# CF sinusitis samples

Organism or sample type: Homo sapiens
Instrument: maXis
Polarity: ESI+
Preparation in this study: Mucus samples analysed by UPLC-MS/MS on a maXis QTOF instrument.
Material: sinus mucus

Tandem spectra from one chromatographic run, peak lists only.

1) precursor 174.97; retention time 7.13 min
# 33-100%
117.94; 122.95; 132.90; 133.98; 134.95; 135.09; 138.95; 156.96; 165.47
# 8-33%
108.08; 174.97

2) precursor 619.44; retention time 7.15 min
# 33-100%
619.44
# 8-33%
158.96; 211.10; 283.11; 329.23; 391.98; 422.89; 437.20; 470.28; 478.84; 533.79
# 0-8%
390.89; 593.89; 617.23

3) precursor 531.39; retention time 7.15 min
# 33-100%
531.39
# 8-33%
92.06; 235.79; 388.84; 434.88; 434.92; 489.13
# 0-8%
107.97; 221.02; 222.08; 324.89; 358.72; 441.84; 466.83

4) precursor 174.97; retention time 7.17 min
# 33-100%
88.95; 118.93; 120.95; 124.92; 124.97; 131.01; 132.07; 134.94; 138.96; 150.95; 155.46; 156.96; 174.88; 174.98

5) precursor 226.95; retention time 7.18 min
# 33-100%
101.95; 120.95; 122.95; 140.96; 156.97; 160.97; 161.96; 163.02; 166.48; 168.95; 171.09; 191.95; 192.96; 209.96

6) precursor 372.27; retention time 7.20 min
# 33-100%
109.10; 129.52; 238.88; 260.17; 269.16; 269.94; 288.93; 293.87; 294.96; 321.90; 323.67; 328.89; 331.64; 350.91

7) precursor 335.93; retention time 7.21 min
# 33-100%
173.13; 180.93; 189.88; 224.91; 243.86; 260.90; 264.41; 276.89; 283.90; 292.92; 294.90; 296.92; 302.41; 310.92

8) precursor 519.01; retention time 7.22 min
# 33-100%
339.47; 371.85; 394.86; 424.81; 451.50; 454.63; 473.87; 479.34; 480.43; 480.51; 483.07; 494.83; 507.50; 517.32

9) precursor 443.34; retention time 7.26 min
# 33-100%
443.34
# 8-33%
141.53; 214.94; 216.96; 255.16; 293.00; 294.91; 319.15; 351.28; 398.87; 398.91; 405.31; 408.86; 419.85

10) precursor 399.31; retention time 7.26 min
# 33-100%
399.31
# 8-33%
125.00; 135.00; 217.11; 224.91; 228.97; 269.92; 310.86; 311.20; 319.21; 321.89; 329.88; 346.56; 351.86

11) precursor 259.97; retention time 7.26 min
# 33-100%
109.10; 128.98; 136.99; 175.06; 187.92; 198.92; 200.93; 201.92; 204.42; 216.93; 218.94; 234.94; 236.95; 254.94

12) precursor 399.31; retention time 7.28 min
# 33-100%
399.31
# 8-33%
125.00; 171.04; 194.94; 222.01; 254.88; 263.84; 263.88; 281.18; 291.40; 300.94; 312.88; 321.84; 321.87

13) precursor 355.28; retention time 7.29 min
# 33-100%
175.06; 176.93; 184.07; 208.93; 212.92; 216.09; 232.89; 258.89; 268.17; 276.90; 281.89; 290.89; 310.88; 355.29

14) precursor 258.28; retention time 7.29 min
# 33-100%
133.05; 157.41; 158.93; 171.03; 176.94; 191.95; 200.93; 216.93; 218.92; 223.43; 234.94; 236.95; 252.96
# 8-33%
199.95

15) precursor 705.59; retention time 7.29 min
# 33-100%
184.08
# 8-33%
185.08; 233.19; 345.15; 377.34; 562.82; 601.79; 641.76
# 0-8%
141.15; 186.08; 294.93; 437.20; 476.85; 646.74

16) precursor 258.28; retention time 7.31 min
# 33-100%
129.03; 131.00; 180.92; 200.93; 202.45; 203.93; 208.95; 215.93; 216.93; 218.94; 234.94; 236.95; 252.95; 254.96

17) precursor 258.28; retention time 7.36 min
# 33-100%
200.93; 212.93; 216.93; 218.94; 234.95; 236.95; 252.96
# 8-33%
148.30; 167.03; 180.90; 182.93; 184.93; 198.92; 221.08

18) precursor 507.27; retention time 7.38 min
# 33-100%
319.09; 323.08; 370.88; 408.84; 412.81; 441.86; 449.24; 465.33; 507.27; 507.33
# 8-33%
175.03; 438.89; 451.90; 490.82

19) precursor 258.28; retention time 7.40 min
# 33-100%
198.92; 200.94; 212.92; 216.93; 218.94; 234.94; 236.95
# 8-33%
149.00; 186.47; 194.92; 200.93; 202.89; 229.92; 255.96

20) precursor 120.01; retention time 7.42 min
# 33-100%
106.07; 107.07; 120.08

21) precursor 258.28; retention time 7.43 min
# 33-100%
158.92; 170.05; 174.10; 184.92; 191.94; 198.92; 200.93; 203.45; 216.93; 218.93; 219.93; 230.93; 236.95; 254.96

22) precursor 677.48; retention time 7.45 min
# 33-100%
677.48
# 8-33%
317.17; 360.89; 409.19; 426.86; 522.80; 523.33; 523.81; 526.79; 552.79; 557.80; 573.88; 593.76; 677.58

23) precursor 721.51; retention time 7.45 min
# 33-100%
184.07; 721.51
# 8-33%
120.96; 255.11; 322.89; 366.86; 437.17; 510.82; 534.74; 540.80; 544.78; 588.82; 606.74; 703.37

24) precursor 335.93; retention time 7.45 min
# 33-100%
97.06; 182.94; 250.87; 264.87; 276.89; 277.89; 279.09; 282.90; 295.20; 296.92; 299.90; 304.41; 330.93; 331.93

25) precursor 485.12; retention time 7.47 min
# 33-100%
231.10; 272.98; 282.90; 303.46; 306.91; 308.89; 324.84; 340.15; 342.88; 391.83; 401.17; 407.36; 420.23; 485.12

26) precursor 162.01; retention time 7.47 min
# 33-100%
104.01; 119.07; 122.96; 124.98; 132.08; 134.10; 134.94; 135.11; 142.98; 145.08; 146.08; 148.11; 149.12
# 8-33%
150.12

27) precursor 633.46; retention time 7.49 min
# 33-100%
633.46
# 8-33%
178.08; 272.13; 378.34; 406.78; 439.33; 502.84; 530.75; 540.97; 548.79; 588.78
# 0-8%
438.06; 438.96; 541.29

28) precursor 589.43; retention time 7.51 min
# 33-100%
589.43
# 8-33%
445.80
# 0-8%
133.08; 268.01; 278.02; 292.90; 324.94; 364.11; 466.78; 480.81; 529.86; 542.85; 567.10; 589.37

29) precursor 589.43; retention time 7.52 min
# 33-100%
589.43
# 8-33%
472.87
# 0-8%
138.05; 158.97; 177.11; 281.94; 376.32; 392.86; 446.88; 479.85; 483.12; 546.80; 571.42; 578.74

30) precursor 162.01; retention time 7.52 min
# 33-100%
88.95; 116.93; 118.07; 120.08; 133.98; 134.10; 134.94; 135.10; 140.03; 146.08; 162.13
# 8-33%
139.11; 145.08
